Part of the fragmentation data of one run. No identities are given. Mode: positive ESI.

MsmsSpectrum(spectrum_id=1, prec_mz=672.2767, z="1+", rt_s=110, mz=[227.103, 257.059, 337.132, 340.132, 342.130, 342.148, 355.120, 355.143, 372.146, 424.153, 439.165, 454.151, 456.167, 459.208, 471.179, 472.162, 473.225, 524.253, 537.225, 554.168, 554.251, 555.252, 572.179, 572.262, 573.264, 606.259, 610.276, 626.317, 627.320, 654.267, 655.253, 672.278], I=[2, 1, 1, 1, 1, 1, 1, 1, 1, 2, 1, 2, 1, 1, 1, 6, 1, 2, 2, 6, 6, 1, 1, 23, 4, 1, 2, 10, 4, 6, 3, 100])

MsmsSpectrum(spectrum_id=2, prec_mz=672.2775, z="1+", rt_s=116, mz=[472.162, 554.169, 554.251, 572.262, 573.264, 625.316, 626.317, 627.320, 654.268, 654.359, 655.253, 672.278], I=[4, 5, 6, 21, 5, 5, 56, 25, 6, 3, 3, 100])

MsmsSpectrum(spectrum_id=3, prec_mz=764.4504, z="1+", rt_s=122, mz=[174.124, 242.186, 288.192, 346.053, 377.059, 391.074, 446.286, 448.096, 498.318, 505.117, 516.329, 542.342, 560.355, 561.360, 604.395, 622.406, 623.411, 632.414, 654.267, 665.413, 666.397, 667.401, 684.408, 685.413, 710.423, 728.433, 729.435, 746.444, 747.449, 764.455], I=[2, 1, 1, 2, 1, 1, 1, 3, 1, 1, 2, 1, 7, 1, 1, 9, 2, 2, 2, 1, 9, 2, 2, 1, 1, 3, 1, 15, 2, 100])

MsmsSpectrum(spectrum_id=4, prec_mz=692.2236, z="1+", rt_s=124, mz=[126.055, 126.144, 130.097, 131.082, 159.092, 163.062, 174.124, 199.108, 201.124, 217.082, 221.794, 242.186, 243.808, 244.165, 253.913, 271.140, 288.192, 289.150, 356.254, 384.807, 395.032, 408.209, 446.287, 449.740, 499.395, 609.145, 647.097, 654.270, 656.390, 674.400, 692.224], I=[1, 1, 1, 1, 1, 1, 1, 1, 1, 1, 1, 1, 1, 1, 1, 1, 1, 1, 1, 1, 1, 1, 1, 1, 1, 1, 1, 1, 1, 2, 100])

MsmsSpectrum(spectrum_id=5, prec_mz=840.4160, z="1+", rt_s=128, mz=[174.124, 242.186, 288.192, 356.254, 654.268, 706.427, 724.438, 725.441, 741.434, 742.448, 743.451, 759.447, 760.459, 761.462], I=[4, 9, 12, 6, 11, 9, 31, 6, 6, 80, 16, 7, 100, 21])

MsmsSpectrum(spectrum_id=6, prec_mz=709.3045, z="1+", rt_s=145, mz=[173.129, 182.081, 201.123, 213.087, 279.134, 280.138, 316.150, 394.161, 431.177], I=[26, 4, 15, 6, 100, 7, 5, 6, 4])

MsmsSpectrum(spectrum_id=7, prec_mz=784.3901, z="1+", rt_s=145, mz=[632.391, 633.394, 650.402, 651.405, 668.412, 686.423, 704.434], I=[21, 5, 100, 24, 12, 6, 5])

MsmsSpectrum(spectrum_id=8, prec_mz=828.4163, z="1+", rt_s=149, mz=[174.124, 242.186, 244.166, 288.192, 356.254, 640.396, 658.407, 659.410, 676.417, 677.421, 694.428, 695.431, 712.438, 713.442, 730.449, 748.459], I=[5, 9, 5, 12, 10, 6, 21, 5, 49, 11, 100, 22, 33, 7, 16, 6])

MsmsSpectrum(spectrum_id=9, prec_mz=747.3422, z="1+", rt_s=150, mz=[197.128, 199.180, 200.092, 201.124, 215.139, 217.082, 225.123, 227.175, 243.134, 245.077, 261.145, 288.192, 354.166, 356.109, 372.177, 374.120, 375.123, 401.240, 415.219, 459.209, 487.204, 560.355, 596.391, 614.402, 632.412, 711.424, 712.441, 728.429, 729.435, 730.449], I=[9, 5, 5, 9, 9, 16, 7, 8, 15, 56, 11, 5, 6, 7, 6, 100, 7, 7, 5, 7, 19, 6, 16, 6, 5, 4, 7, 12, 11, 65])

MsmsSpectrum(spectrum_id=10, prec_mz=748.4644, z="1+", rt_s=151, mz=[137.046, 201.123, 245.077, 261.076, 279.086, 283.129, 334.197, 374.120, 397.209, 401.240, 415.219, 534.314, 596.391, 597.394, 614.402, 712.438, 730.449, 731.452, 748.459], I=[9, 13, 5, 7, 6, 5, 4, 9, 4, 8, 8, 4, 20, 4, 7, 11, 100, 23, 60])

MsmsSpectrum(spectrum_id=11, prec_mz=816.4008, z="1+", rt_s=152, mz=[137.046, 174.124, 227.140, 242.187, 244.167, 261.076, 270.182, 279.087, 288.192, 357.249, 437.109, 542.346, 560.354, 561.358, 578.384, 596.391, 597.396, 632.414, 674.438, 682.411, 700.416, 701.422, 718.428, 719.431, 736.437, 737.441, 754.487, 779.454, 780.458, 797.464, 798.469], I=[15, 8, 4, 10, 7, 12, 4, 11, 16, 11, 8, 5, 16, 18, 6, 12, 6, 8, 9, 5, 15, 4, 100, 22, 36, 10, 15, 5, 5, 18, 16])

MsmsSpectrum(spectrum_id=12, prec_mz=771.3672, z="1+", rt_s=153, mz=[155.082, 199.144, 211.144, 227.139, 228.171, 266.150, 268.166, 322.213, 339.239, 340.223, 341.227, 357.250, 358.253, 560.354, 632.412, 754.449], I=[5, 12, 4, 49, 26, 6, 7, 12, 22, 55, 6, 100, 11, 5, 9, 7])

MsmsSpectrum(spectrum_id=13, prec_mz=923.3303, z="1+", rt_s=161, mz=[242.187, 245.081, 281.092, 299.103, 300.123, 318.134, 328.118, 346.129, 365.114, 383.125, 385.140, 393.108, 411.119, 412.122, 413.146, 526.148, 543.171, 582.225, 608.203, 609.188, 610.221, 613.182, 626.214, 636.197, 655.192, 692.224, 710.236, 720.219, 737.243, 738.229, 740.256, 755.255, 756.242, 773.267, 878.315, 923.336], I=[10, 15, 15, 13, 33, 44, 37, 59, 10, 11, 16, 25, 100, 11, 12, 7, 7, 36, 31, 14, 10, 13, 29, 13, 28, 7, 12, 7, 7, 18, 7, 16, 12, 13, 13, 9])

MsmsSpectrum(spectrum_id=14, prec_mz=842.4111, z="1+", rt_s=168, mz=[288.192, 596.391, 700.454, 726.433, 744.444, 745.447, 762.453, 763.456], I=[6, 7, 7, 9, 100, 29, 35, 9])

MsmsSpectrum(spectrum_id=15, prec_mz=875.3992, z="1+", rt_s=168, mz=[169.097, 185.165, 189.124, 201.123, 215.103, 217.082, 229.119, 231.061, 245.077, 328.187, 330.130, 342.094, 342.202, 358.161, 360.104, 441.161, 443.214, 445.192, 457.121, 459.172, 473.189, 475.131, 476.134, 527.234, 528.193, 556.188, 560.219, 570.204, 572.258, 574.199, 575.202, 588.214, 642.263, 659.290, 687.286, 701.299], I=[17, 9, 10, 27, 16, 9, 23, 21, 46, 10, 27, 16, 11, 15, 82, 10, 11, 12, 20, 19, 18, 100, 11, 8, 10, 20, 19, 10, 9, 60, 10, 43, 20, 21, 28, 11])

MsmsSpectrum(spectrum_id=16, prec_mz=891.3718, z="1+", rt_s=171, mz=[185.092, 213.087, 217.134, 245.128, 300.119, 318.130, 328.114, 360.156, 361.159, 433.157, 475.183, 572.234, 574.251, 677.278, 678.281], I=[5, 18, 11, 6, 5, 33, 7, 100, 11, 14, 10, 6, 6, 19, 5])

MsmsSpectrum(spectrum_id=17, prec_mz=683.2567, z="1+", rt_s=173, mz=[100.039, 168.102, 237.032, 239.047, 242.186, 255.043, 257.058, 288.192, 295.074, 296.083, 309.053, 336.101, 339.064, 356.255, 391.120, 410.137, 419.138, 424.153, 435.133, 437.149, 438.156, 454.151, 483.141, 492.166, 521.169, 575.241, 583.342, 596.390, 621.246, 622.249, 623.261, 624.265, 639.257, 640.258, 653.258, 683.260], I=[8, 43, 5, 4, 7, 6, 8, 5, 9, 5, 5, 4, 7, 5, 6, 5, 17, 5, 7, 23, 6, 6, 5, 5, 5, 4, 9, 17, 100, 26, 45, 8, 19, 4, 7, 10])

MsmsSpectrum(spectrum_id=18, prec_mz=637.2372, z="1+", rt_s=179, mz=[537.224, 538.229, 554.167, 591.235, 619.230, 620.232, 637.241], I=[100, 15, 18, 19, 39, 8, 23])

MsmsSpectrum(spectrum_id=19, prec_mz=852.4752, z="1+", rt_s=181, mz=[145.065, 174.124, 201.123, 203.103, 242.186, 244.165, 260.124, 261.127, 288.192, 335.197, 345.185, 352.224, 356.254, 375.124, 405.211, 428.037, 434.229, 446.286, 452.239, 542.344, 552.340, 560.355, 596.391, 632.412, 634.345, 652.354, 686.422, 752.456, 753.459, 754.375, 755.378, 798.453, 816.462, 834.475, 835.478, 852.476], I=[3, 2, 2, 3, 4, 3, 2, 1, 2, 4, 12, 3, 2, 2, 2, 2, 20, 2, 10, 1, 2, 5, 6, 2, 6, 3, 1, 10, 4, 5, 1, 2, 2, 8, 3, 100])

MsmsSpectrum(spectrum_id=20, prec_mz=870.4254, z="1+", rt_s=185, mz=[201.123, 265.002, 283.129, 325.155, 342.181, 371.160, 424.187, 425.169, 442.198, 452.182, 453.164, 470.193, 471.198, 670.309], I=[10, 4, 5, 12, 6, 8, 21, 11, 24, 12, 8, 100, 13, 15])

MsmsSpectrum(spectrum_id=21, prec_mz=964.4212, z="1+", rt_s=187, mz=[183.149, 184.097, 199.108, 211.144, 217.082, 227.103, 242.186, 244.093, 288.192, 295.165, 313.151, 324.228, 339.166, 341.146, 342.129, 357.177, 442.194, 452.178, 460.169, 460.204, 470.189, 505.302, 538.251, 540.195, 555.278, 566.246, 583.274, 596.390, 619.232, 641.242, 668.255, 669.237, 686.263, 748.349, 782.321, 799.346], I=[16, 7, 19, 14, 7, 37, 9, 42, 9, 8, 8, 16, 7, 57, 12, 35, 23, 7, 7, 7, 100, 11, 15, 10, 18, 11, 36, 8, 7, 9, 17, 25, 61, 21, 12, 18])

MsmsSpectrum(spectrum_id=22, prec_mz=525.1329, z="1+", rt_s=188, mz=[349.101, 350.104, 525.133], I=[100, 12, 13])

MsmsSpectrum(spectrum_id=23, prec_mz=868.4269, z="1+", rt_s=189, mz=[288.192, 596.391, 726.469, 752.448, 770.459, 771.462, 788.469, 789.472], I=[4, 7, 5, 9, 100, 24, 28, 7])

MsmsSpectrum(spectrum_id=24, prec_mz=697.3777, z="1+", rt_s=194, mz=[100.039, 168.102, 180.102, 198.113, 201.123, 279.134, 283.129, 297.145, 298.148, 401.240], I=[4, 9, 4, 33, 29, 12, 6, 100, 8, 15])

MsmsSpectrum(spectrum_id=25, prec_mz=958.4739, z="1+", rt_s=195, mz=[145.065, 213.087, 217.082, 227.102, 229.118, 242.186, 243.134, 244.166, 270.181, 288.192, 296.123, 314.135, 326.172, 330.166, 356.254, 411.152, 429.162, 459.208, 460.213, 514.250, 516.327, 524.233, 542.246, 619.230, 620.230, 655.329, 710.299, 728.310, 806.459, 824.469, 825.473, 841.393, 842.478, 860.490, 861.490, 878.498], I=[10, 21, 12, 20, 12, 21, 10, 19, 11, 19, 14, 36, 10, 9, 10, 35, 92, 16, 11, 15, 10, 13, 55, 25, 9, 19, 10, 44, 24, 100, 20, 21, 21, 31, 11, 15])

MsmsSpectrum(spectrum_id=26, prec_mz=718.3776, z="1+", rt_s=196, mz=[201.102, 201.123, 219.134, 300.134, 301.139, 419.250, 500.251], I=[20, 17, 12, 100, 12, 12, 7])

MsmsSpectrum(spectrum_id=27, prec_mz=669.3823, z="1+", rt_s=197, mz=[116.071, 187.144, 199.108, 215.139, 227.103, 228.106, 229.155, 244.129, 312.192, 340.187, 341.190, 423.224, 441.234, 455.250, 526.324, 536.308, 554.318, 570.348, 638.338], I=[5, 7, 9, 5, 91, 5, 26, 6, 7, 100, 10, 14, 9, 26, 7, 10, 5, 5, 6])

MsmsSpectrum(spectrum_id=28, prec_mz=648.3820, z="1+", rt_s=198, mz=[138.091, 166.086, 183.113, 184.097, 198.113, 201.123, 219.134, 283.129, 284.132, 301.140, 302.143, 401.240, 419.250, 483.245, 501.256], I=[6, 61, 7, 5, 10, 55, 18, 75, 6, 100, 8, 21, 15, 6, 15])

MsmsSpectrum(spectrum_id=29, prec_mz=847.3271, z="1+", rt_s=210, mz=[120.065, 145.065, 146.068, 242.187, 288.192, 293.150, 294.154, 325.122, 327.137, 540.179, 847.323], I=[5, 100, 4, 4, 5, 47, 5, 20, 9, 5, 12])

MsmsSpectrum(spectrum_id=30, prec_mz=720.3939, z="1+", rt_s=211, mz=[165.102, 166.086, 183.113, 201.123, 219.134, 283.129, 284.132, 301.139, 302.151, 401.240, 402.166, 419.250, 483.245, 501.256], I=[5, 56, 6, 54, 14, 94, 6, 100, 10, 23, 5, 10, 7, 19])

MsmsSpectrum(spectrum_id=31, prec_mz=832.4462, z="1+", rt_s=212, mz=[187.144, 199.108, 211.144, 215.139, 227.103, 244.129, 279.134, 280.137, 312.192, 340.187, 341.190, 392.218, 423.224, 441.235, 508.313, 526.324, 536.308, 554.319, 618.313], I=[5, 10, 5, 6, 100, 11, 66, 4, 10, 96, 8, 18, 21, 17, 7, 14, 15, 8, 12])

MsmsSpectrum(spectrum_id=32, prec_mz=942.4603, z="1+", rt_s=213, mz=[242.186, 288.192, 356.254, 516.328, 542.344, 560.354, 561.356, 622.406, 766.445, 790.462, 808.474, 826.484, 827.489, 844.495, 845.498, 862.506], I=[7, 5, 5, 14, 4, 41, 6, 6, 4, 5, 21, 38, 9, 100, 26, 14])

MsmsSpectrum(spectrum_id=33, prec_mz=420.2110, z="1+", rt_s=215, mz=[201.123, 219.134, 305.111, 306.115, 388.185, 420.211], I=[7, 4, 71, 4, 11, 100])

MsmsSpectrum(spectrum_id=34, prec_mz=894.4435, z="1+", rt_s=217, mz=[242.186, 288.192, 578.381, 596.391, 718.428, 778.464, 796.475, 797.478, 814.485, 815.488], I=[4, 6, 5, 7, 7, 9, 100, 28, 18, 5])

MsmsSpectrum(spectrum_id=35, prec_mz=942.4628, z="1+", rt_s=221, mz=[174.124, 201.123, 242.186, 244.166, 270.181, 288.192, 338.245, 356.255, 480.308, 498.318, 516.328, 542.342, 560.354, 578.379, 586.385, 596.392, 604.396, 622.406, 772.455, 790.464, 791.469, 808.475, 809.478, 826.485, 827.489, 844.495, 845.498, 862.506, 863.508], I=[14, 4, 19, 8, 6, 25, 7, 28, 5, 15, 19, 9, 14, 4, 6, 6, 22, 22, 9, 44, 7, 100, 26, 99, 29, 57, 13, 20, 4])

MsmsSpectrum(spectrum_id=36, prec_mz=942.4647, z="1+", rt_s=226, mz=[174.124, 242.187, 288.192, 356.255, 498.318, 516.328, 560.354, 561.357, 604.397, 622.406, 766.448, 790.463, 808.475, 809.478, 826.485, 827.489, 844.496, 845.499, 862.506], I=[5, 6, 8, 7, 6, 18, 37, 5, 5, 11, 5, 10, 34, 9, 56, 15, 100, 25, 19])

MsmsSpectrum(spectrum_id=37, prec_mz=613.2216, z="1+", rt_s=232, mz=[109.101, 145.065, 162.022, 242.186, 244.165, 288.191, 338.102, 356.254, 366.097, 367.101, 424.085, 469.106, 487.118, 492.202, 550.190], I=[11, 4, 6, 7, 5, 6, 8, 7, 100, 11, 21, 4, 6, 5, 17])

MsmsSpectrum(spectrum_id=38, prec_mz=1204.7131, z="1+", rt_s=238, mz=[130.098, 174.124, 242.186, 244.166, 257.092, 270.182, 288.193, 338.246, 451.826, 498.321, 516.330, 542.344, 560.354, 561.362, 596.393, 597.395, 622.409, 623.410, 632.412, 638.273, 657.423, 660.407, 770.977, 826.770, 902.635, 917.309, 1088.676, 1104.682, 1106.689, 1124.694, 1142.717, 1168.687, 1185.678, 1186.697, 1187.706, 1204.709], I=[4, 4, 9, 3, 2, 2, 6, 2, 2, 2, 5, 2, 19, 4, 6, 4, 3, 2, 3, 3, 2, 4, 2, 2, 2, 2, 5, 2, 5, 2, 2, 5, 3, 24, 8, 100])

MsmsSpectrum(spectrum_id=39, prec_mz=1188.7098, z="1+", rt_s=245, mz=[130.098, 174.124, 233.058, 242.186, 244.166, 288.193, 356.256, 420.402, 429.281, 446.286, 514.350, 516.330, 542.347, 560.354, 560.391, 561.362, 596.394, 597.398, 600.324, 614.404, 622.410, 623.340, 632.414, 657.422, 674.492, 714.082, 786.142, 1036.647, 1037.649, 1072.682, 1148.788, 1152.693, 1169.695, 1170.704, 1171.709, 1188.712], I=[2, 3, 1, 3, 2, 4, 2, 1, 1, 2, 1, 4, 2, 21, 1, 3, 4, 2, 1, 2, 3, 3, 3, 4, 1, 1, 2, 2, 3, 2, 1, 4, 2, 26, 5, 100])

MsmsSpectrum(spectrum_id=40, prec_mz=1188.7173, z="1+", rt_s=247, mz=[130.098, 174.124, 242.187, 244.166, 270.182, 288.192, 313.278, 313.306, 356.254, 446.286, 516.330, 542.344, 560.354, 561.359, 596.393, 597.396, 614.400, 622.406, 623.413, 632.414, 633.416, 657.420, 658.428, 660.407, 661.413, 686.426, 1072.669, 1089.684, 1105.578, 1134.691, 1152.687, 1169.703, 1170.701, 1171.704, 1180.104, 1188.712], I=[2, 4, 3, 2, 2, 4, 2, 2, 3, 2, 5, 1, 17, 5, 5, 1, 3, 2, 1, 5, 1, 2, 2, 2, 1, 2, 1, 1, 2, 1, 4, 2, 21, 6, 1, 100])

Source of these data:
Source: Streptomyces sp.
MS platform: Q Exactive
This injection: medium: ISP-2 agar; method: C18 reversed phase, positive mode DDA, Q Exactive; time: 14 days; material: culture extract; extract: methanol
Dataset: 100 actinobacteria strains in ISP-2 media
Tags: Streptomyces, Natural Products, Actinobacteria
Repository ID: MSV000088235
